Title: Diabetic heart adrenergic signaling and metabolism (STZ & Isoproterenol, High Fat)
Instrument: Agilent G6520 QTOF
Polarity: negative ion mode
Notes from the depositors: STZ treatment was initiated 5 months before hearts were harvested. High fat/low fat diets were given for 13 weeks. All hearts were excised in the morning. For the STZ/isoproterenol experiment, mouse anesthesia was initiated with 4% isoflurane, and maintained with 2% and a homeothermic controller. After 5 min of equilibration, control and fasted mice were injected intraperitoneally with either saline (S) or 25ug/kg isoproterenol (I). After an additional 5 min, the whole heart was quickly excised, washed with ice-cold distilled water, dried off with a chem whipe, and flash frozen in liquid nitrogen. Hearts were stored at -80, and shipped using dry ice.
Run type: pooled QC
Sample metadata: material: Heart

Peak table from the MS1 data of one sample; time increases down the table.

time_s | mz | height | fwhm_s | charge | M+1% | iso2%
107 | 199.797 | 1.3e3 | 13 | - | - | -
107 | 505.237 | 1.0e3 | 8 | - | - | -
107 | 872.531 | 9.3e2 | 5 | 1 | 60 | -
107 | 176.976 | 9.1e2 | 16 | - | - | -
108 | 116.962 | 1.5e3 | 14 | - | - | -
108 | 195.804 | 1.3e3 | 20 | - | - | -
108 | 357.100 | 9.7e2 | 9 | - | - | -
109 | 469.216 | 1.4e3 | 12 | - | - | -
109 | 537.241 | 8.2e2 | 9 | - | - | -
110 | 315.088 | 3.0e3 | 7 | - | - | -
110 | 523.270 | 1.6e3 | 6 | - | - | -
110 | 515.235 | 1.4e3 | 6 | - | - | -
110 | 621.298 | 1.3e3 | 11 | 1 | 50 | -
110 | 623.306 | 1.1e3 | 14 | - | - | -
110 | 522.274 | 9.1e2 | 8 | - | - | -
111 | 701.477 | 1.7e3 | 7 | 1 | 70 | -
111 | 491.220 | 1.6e3 | 9 | - | - | -
111 | 417.061 | 8.9e2 | 10 | - | - | -
112 | 600.496 | 2.6e3 | 14 | 1 | 54 | -
112 | 277.051 | 2.2e3 | 9 | - | - | -
112 | 547.281 | 2.0e3 | 22 | - | - | -
112 | 537.252 | 1.1e3 | 8 | - | - | -
112 | 450.169 | 8.6e2 | 7 | - | - | -
113 | 493.208 | 2.4e3 | 16 | - | - | -
113 | 521.262 | 2.2e3 | 36 | - | - | -
113 | 467.189 | 1.8e3 | 18 | - | - | -
113 | 540.311 | 1.4e3 | 7 | - | - | -
113 | 468.228 | 1.2e3 | 10 | - | - | -
113 | 603.496 | 9.0e2 | 11 | - | - | -
114 | 528.291 | 2.8e3 | 22 | - | - | -
114 | 507.240 | 2.7e3 | 14 | - | - | -
114 | 549.291 | 2.6e3 | 22 | - | - | -
114 | 431.206 | 2.3e3 | 17 | - | - | -
114 | 508.245 | 2.2e3 | 17 | - | - | -
114 | 550.296 | 2.0e3 | 20 | - | - | -
114 | 495.213 | 2.0e3 | 6 | 1 | 46 | -
114 | 506.304 | 1.9e3 | 16 | - | - | -
114 | 533.290 | 1.8e3 | 15 | - | - | -
114 | 455.206 | 1.8e3 | 15 | - | - | -
114 | 503.224 | 1.7e3 | 8 | - | - | -
114 | 523.277 | 1.7e3 | 11 | - | - | -
114 | 593.325 | 1.5e3 | 14 | - | - | -
114 | 469.226 | 1.5e3 | 6 | - | - | -
114 | 560.312 | 1.3e3 | 15 | - | - | -
114 | 794.539 | 1.1e3 | 10 | - | - | -
114 | 479.285 | 1.1e3 | 5 | - | - | -
114 | 520.298 | 9.1e2 | 7 | - | - | -
115 | 459.240 | 2.8e3 | 14 | - | - | -
115 | 494.305 | 2.4e3 | 15 | 1 | 46 | -
115 | 657.542 | 1.9e3 | 9 | - | - | -
115 | 542.315 | 1.9e3 | 9 | - | - | -
115 | 519.237 | 1.8e3 | 12 | - | - | -
115 | 491.211 | 1.7e3 | 8 | - | - | -
115 | 509.244 | 1.5e3 | 18 | - | - | -
115 | 591.307 | 1.3e3 | 17 | - | - | -
115 | 484.245 | 1.2e3 | 9 | - | - | -
115 | 116.958 | 1.2e3 | 15 | - | - | -
115 | 621.307 | 1.0e3 | 12 | - | - | -
115 | 700.543 | 9.7e2 | 10 | - | - | -
115 | 545.281 | 9.2e2 | 16 | - | - | -
115 | 497.230 | 9.0e2 | 5 | - | - | -
116 | 457.224 | 4.3e3 | 19 | 1 | 32 | -
116 | 504.294 | 3.4e3 | 22 | - | - | -
116 | 585.333 | 2.9e3 | 10 | - | - | -
116 | 295.222 | 2.1e3 | 8 | - | - | -
116 | 518.297 | 1.7e3 | 10 | - | - | -
116 | 451.169 | 1.5e3 | 21 | - | - | -
116 | 548.285 | 9.5e2 | 15 | - | - | -
116 | 761.511 | 9.3e2 | 15 | - | - | -
116 | 681.284 | 9.2e2 | 10 | - | - | -
117 | 513.214 | 3.8e3 | 18 | 1 | 32 | -
117 | 482.226 | 3.4e3 | 18 | - | - | -
117 | 483.235 | 2.9e3 | 12 | - | - | -
117 | 297.235 | 2.5e3 | 13 | - | - | -
117 | 152.990 | 2.1e3 | 18 | - | - | -
117 | 653.284 | 1.8e3 | 16 | 1 | 52 | -
117 | 603.944 | 1.6e3 | 35 | - | - | -
117 | 601.308 | 1.5e3 | 14 | - | - | -
117 | 460.245 | 1.5e3 | 15 | - | - | -
117 | 508.318 | 1.3e3 | 14 | - | - | -
117 | 479.199 | 1.3e3 | 9 | - | - | -
117 | 501.277 | 1.2e3 | 8 | - | - | -
117 | 60.991 | 1.1e3 | 22 | - | - | -
117 | 411.236 | 1.0e3 | 9 | - | - | -
117 | 217.108 | 1.0e3 | 20 | - | - | -
117 | 395.248 | 8.6e2 | 8 | - | - | -
117 | 572.284 | 8.6e2 | 8 | - | - | -
118 | 553.301 | 3.8e3 | 23 | - | - | -
118 | 581.941 | 3.1e3 | 19 | - | - | -
118 | 541.345 | 3.0e3 | 18 | - | - | -
118 | 464.287 | 2.3e3 | 15 | - | - | -
118 | 441.262 | 1.9e3 | 6 | - | - | -
118 | 574.298 | 1.9e3 | 21 | - | - | -
118 | 149.054 | 1.7e3 | 16 | - | - | -
118 | 513.306 | 1.6e3 | 9 | - | - | -
118 | 465.292 | 1.4e3 | 12 | - | - | -
118 | 279.043 | 1.3e3 | 11 | - | - | -
118 | 115.036 | 1.3e3 | 15 | - | - | -
118 | 564.522 | 1.2e3 | 16 | - | - | -
118 | 373.175 | 9.9e2 | 9 | - | - | -
118 | 564.313 | 8.8e2 | 12 | - | - | -
118 | 535.240 | 8.6e2 | 8 | - | - | -
118 | 516.278 | 8.6e2 | 12 | - | - | -
118 | 587.320 | 8.3e2 | 14 | - | - | -
119 | 277.207 | 3.4e3 | 19 | - | - | -
119 | 157.117 | 3.0e3 | 15 | - | - | -
119 | 419.273 | 2.1e3 | 12 | - | - | -
119 | 592.544 | 2.0e3 | 18 | - | - | -
119 | 332.257 | 1.9e3 | 8 | - | - | -
119 | 542.324 | 1.7e3 | 5 | - | - | -
119 | 278.115 | 1.7e3 | 18 | - | - | -
119 | 326.295 | 1.6e3 | 17 | - | - | -
119 | 662.263 | 1.5e3 | 11 | - | - | -
119 | 289.132 | 1.4e3 | 21 | - | - | -
119 | 553.190 | 1.4e3 | 17 | - | - | -
119 | 85.026 | 1.3e3 | 16 | - | - | -
119 | 453.280 | 1.2e3 | 9 | - | - | -
119 | 573.295 | 1.2e3 | 21 | - | - | -
119 | 146.076 | 1.2e3 | 20 | - | - | -
119 | 489.232 | 1.2e3 | 11 | - | - | -
119 | 693.953 | 1.1e3 | 35 | - | - | -
120 | 305.237 | 4.3e3 | 16 | 1 | 24 | -
120 | 711.288 | 3.5e3 | 12 | 1 | 47 | -
120 | 242.168 | 3.5e3 | 16 | - | - | -
120 | 341.200 | 2.1e3 | 14 | - | - | -
120 | 322.264 | 1.9e3 | 15 | - | - | -
120 | 685.585 | 1.9e3 | 11 | - | - | -
120 | 892.582 | 1.7e3 | 17 | 1 | 57 | 70
120 | 278.118 | 1.4e3 | 11 | - | - | -
120 | 631.331 | 1.3e3 | 11 | - | - | -
120 | 367.227 | 1.3e3 | 9 | - | - | -
120 | 357.920 | 1.3e3 | 18 | - | - | -
120 | 60.015 | 1.2e3 | 16 | - | - | -
120 | 479.289 | 1.1e3 | 10 | - | - | -
120 | 590.282 | 1.1e3 | 14 | - | - | -
120 | 612.286 | 9.4e2 | 6 | - | - | -
120 | 705.973 | 9.3e2 | 18 | - | - | -
121 | 298.262 | 1.8e3 | 14 | - | - | -
121 | 459.307 | 1.7e3 | 7 | - | - | -
121 | 213.119 | 1.7e3 | 17 | - | - | -
121 | 289.128 | 1.6e3 | 23 | - | - | -
121 | 324.279 | 1.5e3 | 13 | - | - | -
121 | 225.176 | 1.4e3 | 17 | - | - | -
121 | 455.297 | 1.3e3 | 14 | - | - | -
121 | 343.216 | 1.3e3 | 9 | - | - | -
121 | 607.327 | 1.1e3 | 17 | - | - | -
121 | 601.293 | 1.1e3 | 6 | - | - | -
121 | 319.127 | 1.1e3 | 9 | - | - | -
121 | 243.173 | 1.0e3 | 17 | - | - | -
121 | 205.152 | 9.9e2 | 8 | - | - | -
121 | 192.060 | 9.2e2 | 22 | - | - | -
121 | 631.473 | 8.8e2 | 7 | - | - | -
122 | 667.298 | 3.7e3 | 12 | 1 | 44 | -
122 | 227.193 | 3.0e3 | 16 | - | - | -
122 | 585.329 | 2.9e3 | 8 | - | - | -
122 | 657.520 | 2.5e3 | 8 | - | - | -
122 | 483.243 | 1.9e3 | 9 | - | - | -
122 | 308.274 | 1.6e3 | 8 | - | - | -
122 | 407.145 | 1.4e3 | 8 | - | - | -
122 | 265.243 | 1.2e3 | 12 | - | - | -
122 | 411.249 | 1.1e3 | 7 | - | - | -
122 | 593.334 | 1.0e3 | 8 | - | - | -
122 | 278.212 | 9.6e2 | 10 | - | - | -
122 | 333.265 | 9.5e2 | 11 | - | - | -
122 | 663.297 | 8.7e2 | 15 | - | - | -
122 | 350.295 | 8.4e2 | 10 | - | - | -
123 | 265.100 | 2.9e3 | 18 | - | - | -
123 | 123.007 | 2.7e3 | 17 | - | - | -
123 | 239.229 | 2.6e3 | 15 | - | - | -
123 | 539.321 | 2.2e3 | 7 | - | - | -
123 | 134.044 | 2.0e3 | 14 | - | - | -
123 | 269.231 | 2.0e3 | 12 | - | - | -
123 | 112.047 | 1.9e3 | 18 | - | - | -
123 | 644.572 | 1.7e3 | 14 | - | - | -
123 | 403.286 | 1.6e3 | 8 | - | - | -
123 | 465.153 | 1.6e3 | 12 | - | - | -
123 | 385.165 | 1.4e3 | 20 | - | - | -
123 | 170.022 | 1.2e3 | 17 | - | - | -
123 | 223.156 | 1.0e3 | 6 | - | - | -
123 | 817.605 | 9.4e2 | 24 | - | - | -
124 | 307.253 | 3.9e3 | 15 | - | - | -
124 | 304.225 | 3.1e3 | 17 | - | - | -
124 | 297.243 | 1.9e3 | 8 | - | - | -
124 | 297.113 | 1.6e3 | 6 | - | - | -
124 | 422.141 | 1.6e3 | 22 | - | - | -
124 | 405.285 | 1.5e3 | 8 | - | - | -
124 | 600.218 | 1.3e3 | 12 | - | - | -
124 | 251.192 | 1.2e3 | 19 | - | - | -
124 | 404.288 | 1.0e3 | 8 | - | - | -
124 | 614.282 | 9.9e2 | 11 | - | - | -
124 | 511.303 | 8.8e2 | 9 | - | - | -
125 | 144.040 | 2.7e3 | 17 | - | - | -
125 | 168.060 | 2.1e3 | 19 | - | - | -
125 | 660.245 | 1.7e3 | 24 | - | - | -
125 | 632.576 | 8.9e2 | 14 | - | - | -
125 | 793.294 | 8.6e2 | 12 | - | - | -
126 | 443.321 | 2.3e3 | 7 | - | - | -
126 | 93.031 | 2.3e3 | 14 | - | - | -
126 | 323.270 | 9.2e2 | 12 | - | - | -
127 | 599.215 | 3.5e3 | 12 | - | - | -
127 | 619.569 | 3.0e3 | 15 | - | - | -
127 | 287.152 | 2.8e3 | 22 | - | - | -
127 | 634.595 | 2.5e3 | 13 | - | - | -
127 | 403.293 | 2.0e3 | 7 | - | - | -
128 | 371.055 | 4.4e3 | 10 | - | - | -
128 | 149.003 | 4.4e3 | 9 | - | - | -
128 | 702.538 | 4.3e3 | 11 | - | - | -
128 | 285.090 | 3.9e3 | 11 | - | - | -
128 | 646.594 | 3.6e3 | 11 | 1 | 61 | -
128 | 211.074 | 3.1e3 | 12 | - | - | -
128 | 648.610 | 3.1e3 | 13 | 1 | 59 | -
128 | 163.055 | 2.9e3 | 18 | - | - | -
128 | 473.367 | 2.7e3 | 12 | - | - | -
128 | 708.625 | 2.6e3 | 8 | - | - | -
128 | 91.018 | 2.4e3 | 10 | - | - | -
128 | 263.107 | 2.4e3 | 18 | - | - | -
128 | 193.065 | 2.3e3 | 16 | - | - | -
128 | 213.118 | 2.1e3 | 10 | - | - | -
128 | 620.578 | 2.0e3 | 15 | 1 | 43 | -
128 | 359.108 | 2.0e3 | 11 | - | - | -
128 | 166.035 | 2.0e3 | 8 | - | - | -
128 | 695.494 | 1.8e3 | 10 | - | - | -
128 | 675.495 | 1.4e3 | 18 | - | - | -
128 | 697.490 | 1.2e3 | 7 | - | - | -
129 | 445.351 | 4.7e3 | 4 | - | - | -
129 | 108.992 | 2.6e3 | 23 | - | - | -
129 | 699.496 | 1.6e3 | 20 | - | - | -
129 | 725.514 | 1.2e3 | 25 | - | - | -
130 | 222.090 | 3.4e3 | 16 | - | - | -
130 | 760.514 | 3.3e3 | 9 | 1 | 41 | 27
130 | 849.622 | 2.8e3 | 8 | - | - | -
130 | 748.509 | 2.3e3 | 9 | 1 | 59 | -
130 | 726.528 | 2.2e3 | 14 | - | - | -
130 | 816.530 | 1.3e3 | 10 | - | - | -
130 | 776.540 | 1.3e3 | 23 | 1 | 66 | -
130 | 818.564 | 1.2e3 | 25 | - | - | -
130 | 819.582 | 1.2e3 | 14 | - | - | -
130 | 835.609 | 1.2e3 | 14 | - | - | -
130 | 560.317 | 1.2e3 | 10 | - | - | -
130 | 289.058 | 1.1e3 | 8 | - | - | -
130 | 750.535 | 9.8e2 | 9 | - | - | -
130 | 774.531 | 9.6e2 | 6 | - | - | -
131 | 449.162 | 4.2e3 | 27 | 1 | 29 | 43
131 | 365.234 | 3.5e3 | 29 | 1 | 28 | -
131 | 260.063 | 3.3e3 | 11 | - | - | -
131 | 419.279 | 2.8e3 | 9 | 1 | 44 | -
131 | 872.563 | 2.6e3 | 15 | - | - | -
131 | 698.500 | 2.0e3 | 22 | - | - | -
131 | 844.548 | 1.9e3 | 10 | - | - | -
131 | 820.553 | 1.8e3 | 8 | - | - | -
131 | 669.526 | 1.8e3 | 6 | - | - | -
131 | 447.311 | 1.8e3 | 10 | - | - | -
131 | 724.511 | 1.6e3 | 11 | - | - | -
131 | 1035.734 | 1.5e3 | 8 | 1 | 76 | 104
131 | 778.548 | 1.5e3 | 8 | - | - | -
131 | 897.573 | 1.4e3 | 8 | 1 | 79 | 54
131 | 1012.743 | 1.3e3 | 8 | 1 | 55 | -
131 | 509.343 | 1.3e3 | 11 | - | - | -
131 | 771.613 | 1.2e3 | 4 | - | - | -
131 | 874.574 | 1.2e3 | 10 | - | - | -
131 | 804.556 | 1.2e3 | 13 | 1 | 77 | -
131 | 937.981 | 1.0e3 | 8 | - | - | -
131 | 851.629 | 1.0e3 | 9 | - | - | -
131 | 837.610 | 9.1e2 | 12 | - | - | -
131 | 772.579 | 8.4e2 | 10 | - | - | -
132 | 707.513 | 3.4e3 | 13 | - | - | -
132 | 513.318 | 3.4e3 | 9 | 1 | 45 | 49
132 | 689.479 | 2.9e3 | 7 | - | - | -
132 | 302.056 | 1.8e3 | 18 | - | - | -
132 | 1009.718 | 1.7e3 | 10 | - | - | -
132 | 263.034 | 1.6e3 | 15 | - | - | -
132 | 269.046 | 1.3e3 | 12 | - | - | -
132 | 779.537 | 1.1e3 | 6 | - | - | -
132 | 229.041 | 1.0e3 | 13 | - | - | -
133 | 668.556 | 3.2e3 | 16 | - | - | -
133 | 729.509 | 3.0e3 | 13 | 1 | 50 | 109
133 | 587.305 | 2.9e3 | 13 | 1 | 48 | 74
133 | 733.530 | 2.9e3 | 13 | 1 | 58 | -
133 | 1121.668 | 2.8e3 | 11 | 1 | 71 | 69
133 | 281.029 | 2.5e3 | 16 | - | - | -
133 | 795.576 | 2.3e3 | 15 | 1 | 50 | -
133 | 691.483 | 1.6e3 | 9 | - | - | -
133 | 858.570 | 1.4e3 | 12 | 1 | 66 | -
133 | 587.386 | 1.2e3 | 6 | - | - | -
133 | 423.292 | 1.1e3 | 7 | - | - | -
133 | 422.290 | 9.4e2 | 7 | - | - | -
133 | 449.312 | 9.2e2 | 4 | - | - | -
134 | 754.536 | 1.6e3 | 15 | - | - | -
134 | 1015.197 | 1.3e3 | 9 | 1 | 85 | -
134 | 737.318 | 1.2e3 | 11 | - | - | -
134 | 435.312 | 1.0e3 | 10 | - | - | -
134 | 639.427 | 9.9e2 | 7 | - | - | -
134 | 863.922 | 8.7e2 | 9 | - | - | -
135 | 1017.193 | 1.5e3 | 9 | 1 | 75 | 58
135 | 708.529 | 1.4e3 | 10 | - | - | -
135 | 757.525 | 1.4e3 | 11 | 1 | 55 | -
135 | 604.512 | 9.5e2 | 6 | - | - | -
135 | 700.559 | 8.9e2 | 8 | - | - | -
135 | 829.546 | 8.6e2 | 12 | 1 | 71 | -
136 | 702.579 | 1.4e3 | 9 | - | - | -
136 | 674.566 | 1.3e3 | 13 | - | - | -
136 | 718.531 | 8.6e2 | 8 | - | - | -
137 | 959.947 | 4.2e3 | 15 | - | - | -
137 | 753.531 | 2.2e3 | 15 | - | - | -
137 | 735.541 | 1.8e3 | 12 | 1 | 62 | 72
137 | 481.154 | 1.4e3 | 9 | - | - | -
137 | 759.541 | 1.1e3 | 11 | - | - | -
137 | 761.534 | 1.1e3 | 8 | - | - | -
137 | 1091.208 | 8.2e2 | 12 | 1 | 65 | -
138 | 991.924 | 2.8e3 | 15 | - | - | -
138 | 465.158 | 2.5e3 | 14 | - | - | -
138 | 124.002 | 2.3e3 | 14 | - | - | -
138 | 846.574 | 1.4e3 | 5 | - | - | -
138 | 691.956 | 1.2e3 | 21 | - | - | -
138 | 827.553 | 1.0e3 | 13 | - | - | -
139 | 711.547 | 2.3e3 | 12 | 1 | 60 | 59
139 | 1112.956 | 1.9e3 | 22 | - | - | -
139 | 755.523 | 1.6e3 | 13 | 1 | 62 | -
139 | 691.498 | 1.5e3 | 5 | - | - | -
139 | 739.563 | 1.1e3 | 12 | - | - | -
139 | 615.879 | 1.1e3 | 11 | - | - | -
139 | 466.155 | 1.0e3 | 6 | - | - | -
139 | 767.539 | 8.3e2 | 12 | - | - | -
140 | 116.923 | 4.3e3 | 14 | - | - | -
140 | 709.530 | 3.0e3 | 13 | 1 | 46 | -
140 | 661.482 | 3.0e3 | 9 | 1 | 56 | -
140 | 669.550 | 1.7e3 | 6 | - | - | -
140 | 1121.989 | 1.6e3 | 25 | - | - | -
140 | 1009.976 | 1.4e3 | 19 | - | - | -
140 | 593.334 | 1.3e3 | 9 | - | - | -
140 | 645.531 | 1.2e3 | 13 | - | - | -
140 | 701.534 | 1.1e3 | 6 | - | - | -
140 | 1161.961 | 8.4e2 | 12 | - | - | -
141 | 321.065 | 4.2e3 | 7 | 1 | 31 | 52
141 | 841.943 | 3.7e3 | 16 | 1 | 21 | -
141 | 635.191 | 2.7e3 | 13 | - | - | -
141 | 807.967 | 2.2e3 | 18 | - | - | -
141 | 751.547 | 2.2e3 | 16 | 1 | 73 | -
141 | 1159.959 | 2.1e3 | 16 | - | - | -
141 | 395.083 | 1.9e3 | 8 | - | - | -
141 | 637.192 | 1.6e3 | 9 | - | - | -
141 | 383.053 | 1.3e3 | 6 | - | - | -
141 | 938.964 | 1.2e3 | 14 | - | - | -
141 | 397.082 | 1.2e3 | 6 | - | - | -
141 | 613.881 | 1.2e3 | 15 | - | - | -
141 | 993.927 | 8.9e2 | 12 | - | - | -
141 | 647.579 | 8.3e2 | 7 | - | - | -
142 | 367.231 | 4.2e3 | 5 | - | - | -
142 | 93.030 | 3.9e3 | 8 | - | - | -
142 | 515.138 | 1.8e3 | 11 | 1 | 46 | -
142 | 369.230 | 1.6e3 | 4 | - | - | -
142 | 357.101 | 1.3e3 | 21 | - | - | -
142 | 149.997 | 1.0e3 | 7 | - | - | -
143 | 593.347 | 4.4e3 | 3 | - | - | -
143 | 592.342 | 3.7e3 | 5 | 2 | 67 | -
143 | 264.150 | 2.7e3 | 5 | - | - | -
143 | 519.096 | 2.3e3 | 6 | - | - | -
143 | 617.338 | 1.3e3 | 5 | - | - | -
143 | 937.976 | 8.3e2 | 7 | - | - | -
144 | 1124.632 | 3.6e3 | 6 | - | - | -
144 | 331.255 | 2.8e3 | 6 | - | - | -
144 | 516.290 | 2.5e3 | 12 | - | - | -
144 | 146.075 | 1.1e3 | 6 | - | - | -
144 | 563.282 | 9.0e2 | 5 | - | - | -
145 | 1048.545 | 3.8e3 | 4 | - | - | -
145 | 1002.557 | 3.6e3 | 5 | - | - | -
145 | 574.301 | 3.5e3 | 7 | - | - | -
145 | 1000.542 | 3.4e3 | 6 | 1 | 53 | -
145 | 1062.555 | 3.0e3 | 4 | - | - | -
145 | 551.294 | 2.9e3 | 8 | - | - | -
145 | 612.311 | 2.8e3 | 4 | - | - | -
145 | 511.201 | 2.6e3 | 7 | - | - | -
145 | 1148.650 | 2.5e3 | 4 | - | - | -
145 | 1024.544 | 2.2e3 | 5 | - | - | -
145 | 489.217 | 2.1e3 | 6 | - | - | -
145 | 271.091 | 2.0e3 | 8 | - | - | -
145 | 1014.555 | 2.0e3 | 4 | - | - | -
145 | 1016.568 | 1.9e3 | 5 | - | - | -
145 | 242.074 | 1.7e3 | 8 | - | - | -
145 | 654.354 | 1.7e3 | 4 | - | - | -
145 | 727.530 | 1.7e3 | 14 | - | - | -
145 | 446.182 | 1.6e3 | 4 | - | - | -
145 | 776.550 | 1.5e3 | 13 | - | - | -
145 | 663.299 | 1.2e3 | 6 | - | - | -
145 | 698.493 | 1.2e3 | 15 | - | - | -
145 | 487.201 | 1.1e3 | 4 | - | - | -
145 | 588.312 | 1.0e3 | 4 | - | - | -
145 | 746.491 | 9.8e2 | 32 | - | - | -
145 | 846.644 | 8.8e2 | 5 | - | - | -
145 | 802.564 | 8.4e2 | 6 | - | - | -
146 | 461.253 | 4.7e3 | 7 | 1 | 39 | -
146 | 1101.658 | 4.5e3 | 5 | 1 | 66 | -
146 | 1073.634 | 4.3e3 | 6 | 1 | 67 | 101
146 | 990.557 | 4.2e3 | 6 | 1 | 63 | 40
146 | 500.343 | 3.5e3 | 6 | 1 | 34 | -
146 | 460.242 | 3.5e3 | 9 | - | - | -
146 | 550.299 | 3.5e3 | 8 | - | - | -
146 | 608.366 | 3.3e3 | 6 | - | - | -
146 | 269.206 | 3.1e3 | 7 | - | - | -
146 | 1018.585 | 3.1e3 | 6 | 1 | 63 | -
